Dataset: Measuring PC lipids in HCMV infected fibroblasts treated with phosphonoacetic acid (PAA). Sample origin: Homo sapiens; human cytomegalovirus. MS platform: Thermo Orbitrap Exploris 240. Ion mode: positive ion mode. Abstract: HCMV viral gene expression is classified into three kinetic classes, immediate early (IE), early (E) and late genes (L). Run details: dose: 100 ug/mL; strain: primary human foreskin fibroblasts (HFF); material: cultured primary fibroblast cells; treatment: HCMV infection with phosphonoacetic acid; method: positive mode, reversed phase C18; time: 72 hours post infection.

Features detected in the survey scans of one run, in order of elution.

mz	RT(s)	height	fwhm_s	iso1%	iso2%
589.190	1187	6.1e4	11	-	-
495.414	1188	2.5e5	211	-	-
439.462	1188	1.3e5	35	-	-
535.825	1188	6.9e4	10	-	-
211.194	1189	1.0e5	7	-	-
467.382	1189	8.4e4	52	-	-
210.185	1189	6.3e4	6	-	-
363.944	1190	7.1e4	11	-	-
394.346	1191	8.8e4	13	-	-
379.917	1191	8.4e4	26	-	-
550.259	1191	8.1e4	10	-	-
540.447	1193	8.2e4	24	-	-
561.434	1193	7.1e4	13	-	-
485.468	1193	6.6e4	7	-	-
614.483	1194	1.1e5	18	-	-
835.239	1194	8.6e4	15	-	-
451.375	1194	6.5e4	10	-	-
556.442	1196	6.3e4	15	-	-
258.270	1196	6.0e4	9	-	-
467.493	1197	7.8e4	23	-	-
531.852	1198	7.7e4	10	-	-
467.383	1198	7.3e4	29	-	-
213.204	1198	6.3e4	14	-	-
702.864	1198	6.1e4	9	-	-
507.423	1199	7.7e4	12	-	-
612.182	1200	7.1e4	19	-	-
303.225	1203	4.7e5	354	-	-
468.389	1203	8.9e4	25	-	-
544.138	1203	6.6e4	23	-	-
352.898	1203	6.5e4	13	-	-
489.313	1204	7.8e4	50	-	-
379.917	1205	9.9e4	22	-	-
492.166	1205	8.4e4	13	-	-
610.625	1206	9.1e4	20	-	-
584.473	1206	7.4e4	23	-	-
217.107	1206	7.3e4	18	-	-
862.647	1207	7.4e4	8	-	-
394.346	1207	6.3e4	16	-	-
536.165	1207	6.1e4	19	-	-
220.206	1209	8.2e4	15	-	-
687.201	1210	8.4e4	10	-	-
907.260	1211	8.7e4	39	80	-
596.609	1212	8.7e4	15	-	-
352.897	1212	8.0e4	11	-	-
556.255	1212	7.4e4	21	-	-
468.389	1212	6.9e4	9	-	-
871.647	1213	1.8e5	13	-	-
238.103	1213	8.9e4	27	-	-
520.436	1213	7.0e4	26	-	-
384.347	1213	6.1e4	9	-	-
533.403	1214	8.4e4	17	-	-
614.483	1214	7.8e4	6	-	-
266.223	1216	8.0e4	45	-	-
719.436	1217	1.1e5	43	-	-
549.241	1219	1.1e5	36	-	-
680.703	1219	9.4e4	32	-	-
561.434	1219	7.3e4	27	-	-
279.093	1220	1.6e5	31	-	-
300.072	1221	6.6e4	21	-	-
733.452	1221	6.1e4	26	-	-
471.796	1222	1.3e5	13	-	-
496.420	1222	8.4e4	39	-	-
862.648	1222	7.3e4	12	-	-
574.446	1222	7.1e4	12	-	-
556.441	1223	6.9e4	17	-	-
227.206	1223	6.1e4	12	-	-
217.107	1224	7.7e4	9	-	-
699.255	1224	7.4e4	12	-	-
526.171	1224	6.3e4	7	-	-
545.439	1225	9.7e4	10	-	-
578.441	1225	6.3e4	27	-	-
558.451	1226	1.2e5	34	-	-
614.483	1226	8.7e4	9	-	-
234.185	1226	7.7e4	53	-	-
685.435	1226	6.7e4	11	-	-
215.220	1226	6.4e4	13	-	-
592.457	1227	6.6e4	10	-	-
536.165	1227	6.1e4	14	-	-
512.415	1228	1.1e5	111	-	-
707.491	1228	9.3e4	28	-	-
584.473	1228	7.3e4	24	-	-
467.494	1228	7.3e4	25	-	-
498.243	1228	7.0e4	12	-	-
485.467	1228	6.1e4	10	-	-
214.217	1229	3.2e5	544	-	-
908.258	1229	7.5e4	13	-	-
476.373	1229	6.3e4	5	-	-
762.218	1230	7.7e4	8	-	-
835.240	1231	8.4e4	38	-	-
237.196	1231	7.9e4	62	-	-
687.201	1231	7.7e4	16	-	-
445.120	1231	6.3e4	13	-	-
438.379	1233	8.7e4	92	-	-
641.887	1233	7.4e4	35	-	-
800.594	1233	7.0e4	30	-	-
680.703	1233	6.6e4	9	-	-
379.916	1233	6.5e4	15	-	-
540.446	1234	9.0e4	40	-	-
352.898	1234	6.6e4	17	-	-
213.204	1236	8.6e4	23	-	-
452.394	1237	6.5e4	11	-	-
562.446	1238	9.3e4	33	-	-
298.211	1238	6.2e4	10	-	-
593.598	1239	1.0e5	33	-	-
221.117	1239	8.3e4	32	-	-
230.211	1239	8.2e4	17	-	-
318.244	1240	1.1e5	39	-	-
691.405	1240	8.4e4	15	-	-
547.418	1241	8.7e4	55	-	-
545.439	1241	8.4e4	41	-	-
262.050	1242	8.1e4	28	-	-
251.164	1242	6.4e4	9	-	-
530.420	1243	9.4e4	67	-	-
468.389	1243	7.5e4	12	-	-
377.996	1243	7.3e4	15	-	-
482.892	1244	8.0e4	19	-	-
733.452	1244	6.7e4	14	-	-
614.483	1245	1.0e5	23	-	-
515.891	1245	9.1e4	9	-	-
438.379	1245	8.6e4	15	-	-
312.326	1246	8.7e4	15	-	-
210.185	1246	7.2e4	26	-	-
907.260	1248	1.0e5	25	-	-
699.256	1248	9.1e4	24	-	-
489.313	1248	7.1e4	42	-	-
687.201	1249	9.4e4	40	-	-
266.223	1249	6.0e4	7	-	-
479.893	1250	9.8e4	11	-	-
691.405	1250	9.4e4	13	-	-
216.196	1250	9.1e4	35	-	-
738.549	1250	8.7e4	25	-	-
578.442	1250	7.5e4	15	-	-
584.473	1250	6.2e4	10	-	-
238.103	1252	7.1e4	14	-	-
658.510	1252	6.7e4	11	-	-
547.418	1252	6.5e4	12	-	-
201.204	1253	1.5e5	10	-	-
444.405	1253	1.1e5	7	-	-
707.491	1253	1.0e5	28	-	-
213.204	1253	7.1e4	5	-	-
862.647	1254	9.4e4	11	-	-
685.436	1254	6.6e4	10	-	-
753.568	1255	9.3e4	56	-	-
453.478	1255	9.0e4	60	-	-
220.206	1255	7.4e4	16	-	-
680.703	1255	6.2e4	10	-	-
217.107	1256	8.1e4	36	-	-
521.403	1256	6.7e4	13	-	-
208.206	1256	6.5e4	29	-	-
200.201	1257	6.5e5	570	-	-
448.342	1257	1.4e5	14	-	-
575.175	1257	7.6e4	37	-	-
556.255	1257	7.3e4	42	-	-
558.452	1257	7.1e4	18	-	-
240.232	1257	6.9e4	43	-	-
224.201	1257	6.1e4	7	-	-
590.478	1258	1.4e5	37	-	-
467.494	1258	8.8e4	64	-	-
908.258	1258	7.0e4	9	-	-
614.534	1258	6.6e4	9	-	-
476.374	1259	1.0e5	12	-	-
467.383	1260	7.8e4	24	-	-
408.788	1262	1.2e5	44	-	-
357.318	1262	7.1e4	11	-	-
237.196	1262	6.7e4	20	-	-
804.604	1263	8.7e4	18	-	-
298.211	1263	7.1e4	18	-	-
564.425	1263	7.0e4	9	-	-
561.434	1264	8.0e4	36	-	-
835.239	1264	8.0e4	14	-	-
533.403	1264	7.7e4	28	-	-
393.066	1266	6.9e4	20	-	-
614.483	1267	7.4e4	11	-	-
258.180	1268	1.5e5	14	-	-
482.405	1268	1.4e5	20	-	-
226.199	1268	1.1e5	25	-	-
694.718	1268	9.4e4	53	-	-
699.256	1269	9.8e4	50	-	-
379.917	1269	8.5e4	53	-	-
547.418	1269	7.5e4	6	-	-
578.441	1269	6.6e4	22	-	-
471.796	1270	1.3e5	77	-	-
363.944	1270	9.7e4	56	-	-
234.185	1270	7.2e4	35	-	-
907.261	1270	6.7e4	14	-	-
220.206	1270	6.7e4	11	-	-
733.453	1270	6.7e4	8	-	-
908.258	1271	7.1e4	5	-	-
872.651	1272	7.4e4	14	-	-
691.405	1273	1.0e5	22	-	-
544.138	1273	8.5e4	54	-	-
658.510	1274	6.1e4	11	-	-
311.235	1275	1.1e5	10	-	-
306.290	1275	9.5e4	99	-	-
530.869	1275	9.3e4	38	-	-
562.447	1276	9.4e4	17	-	-
677.389	1276	6.3e4	6	-	-
581.830	1277	9.3e4	65	-	-
238.103	1277	6.9e4	18	-	-
236.173	1277	6.2e4	10	-	-
438.379	1278	7.3e4	30	-	-
726.502	1280	9.6e4	46	-	-
908.257	1280	8.1e4	5	-	-
705.421	1281	1.2e5	41	-	-
207.186	1281	1.0e5	59	-	-
285.154	1282	1.8e5	44	-	-
277.180	1282	8.6e4	20	-	-
641.887	1282	7.2e4	40	-	-
591.436	1283	1.1e5	18	-	-
804.605	1283	1.0e5	13	-	-
520.436	1284	7.8e4	61	-	-
300.072	1285	9.3e4	32	-	-
210.205	1286	2.9e5	361	-	-
521.772	1286	1.7e5	84	-	-
872.652	1286	1.0e5	16	-	-
482.891	1287	9.6e4	27	-	-
547.418	1287	8.2e4	29	-	-
547.455	1288	7.0e4	7	-	-
550.259	1288	6.5e4	36	-	-
611.184	1290	1.0e5	41	-	-
533.403	1290	6.7e4	6	-	-
295.957	1290	6.3e4	10	-	-
481.889	1291	4.0e5	66	-	-
535.824	1291	1.3e5	58	-	-
217.107	1292	8.1e4	24	-	-
561.434	1292	6.3e4	18	-	-
589.759	1293	9.7e4	30	-	-
465.841	1293	6.9e4	17	-	-
514.845	1294	1.8e5	43	-	-
577.421	1294	1.1e5	31	-	-
909.258	1294	8.6e4	10	-	-
237.196	1294	7.4e4	45	-	-
712.486	1294	6.8e4	17	-	-
467.382	1294	6.4e4	15	-	-
324.247	1295	1.1e5	26	-	-
453.367	1295	1.1e5	25	-	-
820.521	1296	1.4e5	15	-	-
778.589	1296	1.1e5	33	-	-
556.255	1296	6.2e4	17	-	-
468.389	1297	9.3e4	54	-	-
379.014	1297	8.6e4	26	-	-
394.347	1297	6.7e4	8	-	-
438.378	1298	8.2e4	16	-	-
596.608	1298	8.1e4	42	-	-
691.405	1298	6.8e4	7	-	-
724.534	1298	6.3e4	9	-	-
453.785	1299	1.6e5	53	-	-
719.436	1299	1.1e5	14	-	-
251.164	1299	6.8e4	30	-	-
410.788	1300	7.5e4	31	-	-
573.900	1301	1.9e5	57	-	-
422.327	1301	7.9e4	22	-	-
513.842	1302	8.7e5	94	-	-
212.201	1302	4.0e5	620	14	-
871.647	1302	1.5e5	15	-	-
862.647	1302	1.0e5	38	-	-
221.117	1302	9.6e4	28	-	-
614.483	1302	8.7e4	22	-	-
733.453	1302	8.3e4	8	-	-
384.347	1302	7.7e4	6	-	-
804.604	1302	7.6e4	15	-	-
363.790	1302	7.5e4	15	-	-
780.567	1302	6.8e4	10	-	-
511.847	1303	1.8e5	74	34	-
279.093	1303	1.6e5	42	-	-
531.853	1303	1.1e5	25	-	-
312.326	1303	1.0e5	42	-	-
479.894	1303	1.0e5	10	-	-
443.219	1303	8.4e4	8	-	-
467.382	1303	6.2e4	21	-	-
470.812	1304	2.2e5	40	-	-
453.478	1304	9.9e4	34	-	-
210.185	1304	8.0e4	9	-	-
363.944	1305	1.0e5	28	-	-
318.244	1305	8.8e4	45	-	-
352.898	1305	8.6e4	38	-	-
705.420	1305	7.8e4	11	-	-
211.194	1305	7.5e4	9	-	-
393.066	1305	7.2e4	14	-	-
530.420	1305	6.2e4	21	-	-
694.718	1306	9.9e4	19	-	-
558.451	1306	9.5e4	26	-	-
559.493	1306	9.3e4	67	-	-
510.052	1306	9.1e4	14	-	-
581.830	1306	8.7e4	27	-	-
422.839	1306	7.7e4	30	-	-
612.182	1306	6.8e4	12	-	-
238.103	1306	6.0e4	14	-	-
467.837	1307	2.5e5	70	-	-
657.747	1307	6.3e4	7	-	-
562.446	1308	8.9e4	16	-	-
240.232	1308	8.5e4	9	-	-
753.568	1308	7.7e4	13	-	-
471.452	1308	7.7e4	9	-	-
658.510	1308	6.1e4	14	-	-
707.491	1309	6.8e4	10	-	-
436.325	1310	2.5e5	9	-	-
432.280	1310	1.8e5	5	-	-
907.260	1310	7.4e4	35	-	-
388.254	1310	6.9e4	9	-	-
476.307	1311	4.1e5	6	26	-
1068.647	1311	1.4e5	6	54	-
832.506	1311	1.2e5	4	-	-
548.327	1311	1.1e5	5	-	-
626.282	1311	1.0e5	102	-	-
266.223	1311	6.3e4	18	-	-
520.333	1312	6.9e5	6	24	-
636.380	1312	2.1e5	5	-	-
920.557	1312	1.8e5	5	93	-
592.353	1312	1.7e5	4	-	-
543.340	1312	1.3e5	5	-	-
1024.621	1312	1.2e5	5	63	-
565.855	1312	1.0e5	6	-	-
608.385	1313	7.4e5	6	26	-
1112.673	1313	1.4e5	5	-	-
680.406	1313	1.3e5	5	-	-
724.432	1313	1.2e5	8	-	-
491.309	1313	9.3e4	4	71	-
379.916	1313	7.5e4	21	-	-
592.457	1313	6.5e4	14	-	-
652.411	1314	4.7e5	6	32	-
964.584	1314	1.1e5	6	61	-
513.322	1314	7.4e4	4	-	-
696.438	1315	3.4e5	8	30	-
587.366	1315	1.2e5	6	75	-
295.957	1315	1.2e5	18	-	-
768.459	1315	8.5e4	5	-	-
1008.610	1315	8.3e4	9	-	-
536.165	1315	7.0e4	21	-	-
379.249	1315	6.4e4	5	-	-
740.464	1316	2.8e5	8	33	-
223.181	1316	6.8e4	21	-	-
422.326	1316	6.7e4	15	-	-
609.881	1316	6.6e4	8	-	-
430.914	1317	4.2e5	20	9	-
631.392	1317	1.2e5	4	50	-
593.442	1317	7.6e4	4	-	-
401.262	1317	7.4e4	13	-	-
828.516	1317	2.2e5	6	32	-
784.490	1317	2.0e5	9	33	-
872.543	1317	1.4e5	9	36	-
497.381	1317	1.1e5	13	-	-
423.275	1317	9.7e4	14	-	-
513.825	1317	6.1e4	10	-	-
310.913	1318	8.7e4	22	-	-
583.879	1318	6.7e4	14	-	-
1042.801	1318	6.4e4	6	-	-
838.838	1319	1.6e5	12	-	-
467.301	1319	1.4e5	11	77	-
365.105	1319	1.3e5	13	-	-
445.288	1319	1.2e5	9	59	-
601.374	1319	7.6e4	12	-	-
719.853	1319	6.4e4	13	-	-
517.446	1319	6.4e4	15	-	-
294.939	1320	5.5e5	14	7	-
770.851	1320	2.0e5	12	-	-
489.314	1320	2.0e5	10	64	-
916.568	1320	9.9e4	10	57	-
974.812	1320	9.4e4	11	-	-
515.891	1320	8.9e4	19	-	-
760.822	1320	8.8e4	15	-	-
692.835	1320	8.7e4	13	-	-
896.798	1320	7.0e4	16	-	-
278.245	1320	6.9e4	19	-	-
786.825	1320	6.8e4	14	-	-
923.815	1320	6.8e4	7	-	-
525.325	1320	6.4e4	8	-	-
566.888	1321	3.6e5	14	8	-
226.952	1321	2.9e5	13	-	-
634.876	1321	2.8e5	13	-	-
511.327	1321	2.3e5	10	46	-
582.862	1321	1.1e5	19	-	-
624.847	1321	1.0e5	14	-	-
718.838	1321	9.6e4	17	-	-
503.312	1321	7.7e4	11	-	-
488.872	1321	7.0e4	20	-	-
261.131	1321	6.2e4	16	-	-
362.926	1322	3.7e5	19	7	-
498.901	1322	2.8e5	12	-	-
906.826	1322	1.2e5	9	-	-
960.595	1322	9.1e4	9	-	-
481.299	1322	8.0e4	4	-	-
608.877	1322	8.0e4	14	-	-
828.810	1322	6.9e4	14	-	-
1004.622	1322	6.8e4	10	-	-
216.923	1322	6.1e4	12	-	-
702.863	1323	2.8e5	14	18	-
555.354	1323	2.3e5	10	-	-
556.860	1323	8.9e4	15	-	-
540.330	1323	7.3e4	9	-	-
651.866	1323	7.1e4	19	-	-
676.864	1323	6.2e4	7	-	-
533.340	1324	2.1e5	12	53	-
599.380	1325	2.4e5	10	66	-
577.367	1325	2.0e5	13	68	-
650.850	1325	1.1e5	15	-	-
514.875	1325	7.4e4	16	-	-
643.406	1326	1.7e5	10	68	-
534.344	1326	6.2e4	12	-	-
621.393	1327	1.8e5	12	80	-
